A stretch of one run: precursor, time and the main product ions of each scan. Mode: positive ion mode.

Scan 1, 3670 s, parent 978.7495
m/e        Height
969.661    9
963.347    4
961.647    4
960.753    35
922.847    3
920.565    3
919.796    6
918.617    7
915.635    3
913.461    4
908.292    3
875.963    4
855.625    11
837.736    6
822.729    3
802.533    3
796.788    100
772.753    4
760.939    4
735.906    3
725.565    12
698.669    3
697.618    7
636.635    8
627.726    4
591.467    4
492.374    3
298.136    3

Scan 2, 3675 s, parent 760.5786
m/e        Height
743.768    8
742.380    3
728.676    3
565.705    6
184.019    100

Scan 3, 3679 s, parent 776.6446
m/e        Height
186.013    11
185.019    28
183.999    100

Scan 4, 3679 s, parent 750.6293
m/e        Height
733.781    4
653.538    24
627.717    7
626.594    5
580.664    3
511.444    4
466.365    3
465.312    7
186.046    22
184.997    31
184.027    100

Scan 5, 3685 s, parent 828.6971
m/e        Height
822.536    16
820.077    12
811.428    7
810.736    30
808.084    8
797.345    9
785.660    33
782.977    11
780.772    8
775.801    14
770.731    17
769.400    12
758.606    10
706.598    7
687.711    47
645.503    7
643.629    13
640.284    14
639.444    9
612.753    8
576.499    12
543.121    7
518.538    8
507.062    12
487.262    10
486.123    6
304.012    7
184.071    100

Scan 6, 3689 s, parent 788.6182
m/e        Height
770.888    17
733.340    23
732.318    100
731.206    10
664.642    15
638.195    7
591.631    8
547.580    4
505.422    22
504.463    6
503.169    4
467.544    3
184.060    50

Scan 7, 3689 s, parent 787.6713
m/e        Height
732.417    32
731.325    100
663.720    10
641.631    3
504.195    3
503.210    3
184.063    9

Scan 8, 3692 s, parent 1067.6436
m/e        Height
1011.588   22
990.565    5
955.517    100
911.878    5
899.455    91
843.393    96
787.326    15
760.412    5
650.480    6
642.032    5
596.031    5
507.077    5
242.757    5
203.964    5
199.855    4

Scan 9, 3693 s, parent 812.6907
m/e        Height
650.644    3
634.640    9
632.625    20
631.618    4
620.622    3
283.281    6
282.279    7
266.275    28
265.271    99
264.268    100
253.272    18
252.268    23
207.998    7
184.073    69
109.101    3

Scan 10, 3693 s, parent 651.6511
m/e        Height
635.522    11
634.821    13
633.703    42
631.733    6
621.778    13
616.552    6
593.701    36
592.441    3
342.362    3
312.240    4
311.287    98
297.253    100
283.269    9
264.332    3

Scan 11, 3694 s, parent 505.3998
m/e        Height
497.224    43
488.460    100
449.388    53
185.974    12

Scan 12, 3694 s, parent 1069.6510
m/e        Height
1013.593   15
957.523    100
956.520    23
901.462    84
900.456    37
854.826    4
845.397    63
844.395    35
843.389    8
789.328    13
788.327    9
667.999    4
574.140    4
569.345    4
390.034    10
355.041    4
316.810    5
236.255    4
203.807    4
184.074    5
107.980    4

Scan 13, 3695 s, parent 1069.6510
m/e        Height
1014.464   4
1013.613   100
1012.829   19
957.583    15
956.587    4

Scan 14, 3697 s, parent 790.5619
m/e        Height
773.844    5
772.819    19
771.617    8
760.399    15
754.807    9
747.471    3
734.367    52
732.556    3
731.629    19
692.661    8
642.815    5
614.391    8
606.914    10
605.658    75
603.412    5
584.210    9
566.558    7
555.354    4
502.430    4
478.254    4
452.556    11
406.461    6
309.284    5
294.323    10
263.286    7
186.199    10
185.195    14
184.066    100

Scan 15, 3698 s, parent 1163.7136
m/e        Height
1158.518   21
1145.807   100
1132.571   29
1120.158   35
1104.698   32
1103.484   30
1048.153   27
1043.964   21
1020.929   23
1019.683   29
989.717    20
985.867    19
963.515    22
897.201    38
878.711    27
868.710    42
857.750    22
854.548    20
794.725    41
789.150    55
775.606    30
774.734    33
745.581    21
591.675    20
577.729    24
547.160    22
517.460    22
490.520    24

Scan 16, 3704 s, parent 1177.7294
m/e        Height
1160.945   22
1159.922   100
1153.900   18
1141.813   22
1127.496   31
1092.597   34
1089.905   50
1088.630   18
1064.546   18
1020.543   20
1019.596   21
987.868    24
897.465    21
895.565    38
883.142    19
849.641    35
824.994    16
815.806    24
797.782    21
796.780    16
791.711    18
779.314    27
777.874    18
776.747    31
773.921    42
591.583    19
549.541    22
492.520    16

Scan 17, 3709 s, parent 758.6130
m/e        Height
751.411    17
749.061    24
740.764    71
735.281    10
727.423    38
717.363    16
702.438    9
699.328    41
688.105    33
670.850    22
662.653    12
661.680    15
635.434    13
634.591    10
633.926    18
627.782    9
589.518    17
576.212    15
574.865    15
518.536    12
503.358    15
494.527    13
461.338    22
322.379    11
313.192    17
191.120    15
189.995    11
184.061    100

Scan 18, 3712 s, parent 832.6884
m/e        Height
829.979    13
824.361    21
814.731    100
796.205    45
789.692    13
787.119    26
772.600    11
700.253    17
691.932    18
649.641    36
635.384    47
620.575    14
579.288    26
577.677    23
562.493    54
550.566    20
549.064    15
547.550    11
509.456    29
500.385    21
469.339    18
464.311    14
437.422    21
310.311    20
286.253    22
275.092    11
264.249    26
184.016    37

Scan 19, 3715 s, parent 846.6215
m/e        Height
787.561    41
705.579    9
663.568    31
641.587    12
492.381    4
186.078    5
185.077    8
184.073    100
164.008    4
146.982    39
125.000    3

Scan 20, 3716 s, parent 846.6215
m/e        Height
816.567    3
788.676    4
787.677    100
705.742    3
592.982    3

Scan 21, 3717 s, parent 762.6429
m/e        Height
746.690    7
745.628    11
745.013    6
737.309    3
684.281    4
665.612    8
664.737    3
650.717    5
640.356    7
639.648    100
638.604    14
617.680    62
595.553    5
580.402    4
567.351    6
566.522    4
518.764    5
509.412    5
507.318    4
497.439    4
494.431    6
479.372    5
421.188    4
369.158    5
322.335    7
294.321    7
184.063    12

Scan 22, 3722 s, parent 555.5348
m/e        Height
510.193    92
298.873    85
270.895    80
190.235    100
155.012    85

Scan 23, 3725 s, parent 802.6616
m/e        Height
784.695    4
759.669    6
490.207    4
462.220    4
186.075    7
184.974    22
183.992    100

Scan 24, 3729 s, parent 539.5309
m/e        Height
539.524    100
521.351    5
497.467    3
483.293    5
462.188    6
455.359    3
386.391    5
385.228    3
299.203    16
298.336    15
297.217    3
282.236    47
281.328    41
270.288    5
264.324    21
263.299    9
259.110    5
258.220    8
239.278    4
226.274    20
156.199    3
152.160    3
141.036    7
137.174    8
127.006    2
123.055    3
113.099    7
100.130    4

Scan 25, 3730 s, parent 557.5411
m/e        Height
552.071    14
548.628    58
539.561    100
537.274    24
521.402    17
501.181    69
494.365    21
440.249    38
435.535    18
417.200    27
403.766    12
389.398    45
369.252    86
343.333    69
231.176    41
227.220    76

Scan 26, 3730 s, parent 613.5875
m/e        Height
613.585    100
596.482    14
595.746    51
577.555    11
572.672    17
539.364    7
529.708    3
521.161    12
487.378    29
471.336    14
436.317    9
359.168    6
358.105    58
357.008    17
353.239    10
315.286    9
299.172    5
297.199    43
281.244    6
207.018    6
205.106    6

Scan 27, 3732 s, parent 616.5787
m/e        Height
607.903    5
519.396    7
439.414    5
368.385    6
355.345    5
311.295    7
297.278    7
283.263    100
280.262    7
279.852    6
269.249    12
268.194    6
266.284    23
265.271    24
264.268    20
262.252    37
251.751    5
235.058    5
194.071    6
171.112    6
137.048    4

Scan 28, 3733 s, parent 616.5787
m/e        Height
599.604    100
598.648    31
586.710    4
581.587    9
283.233    16
266.263    16
265.254    21
264.247    13
262.291    5

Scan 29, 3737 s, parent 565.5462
m/e        Height
562.298    16
556.814    20
547.505    47
509.239    51
506.576    25
467.071    14
325.371    14
322.306    10
319.376    9
310.721    14
309.201    73
308.352    100
307.283    41
298.276    19
293.157    15
290.267    39
289.346    17
271.178    23
257.269    17
253.243    16
247.302    26
241.282    13
225.131    14
220.132    13
209.193    10
191.184    12
179.162    11
152.179    12

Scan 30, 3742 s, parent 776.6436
m/e        Height
591.719    4
186.058    10
185.030    25
184.030    100

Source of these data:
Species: Homo sapiens
Instrument: LTQ Orbitrap Velos
This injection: method: lipidomics LC-MS/MS, positive mode, C18 column, LTQ Orbitrap Velos; strain: Calu-3; material: cultured lung cells, lipid extract; treatment: pandemic H1N1 influenza virus (Cal04); extract: MPLEx chloroform/methanol, organic phase (lipids); time: 0 h
Study: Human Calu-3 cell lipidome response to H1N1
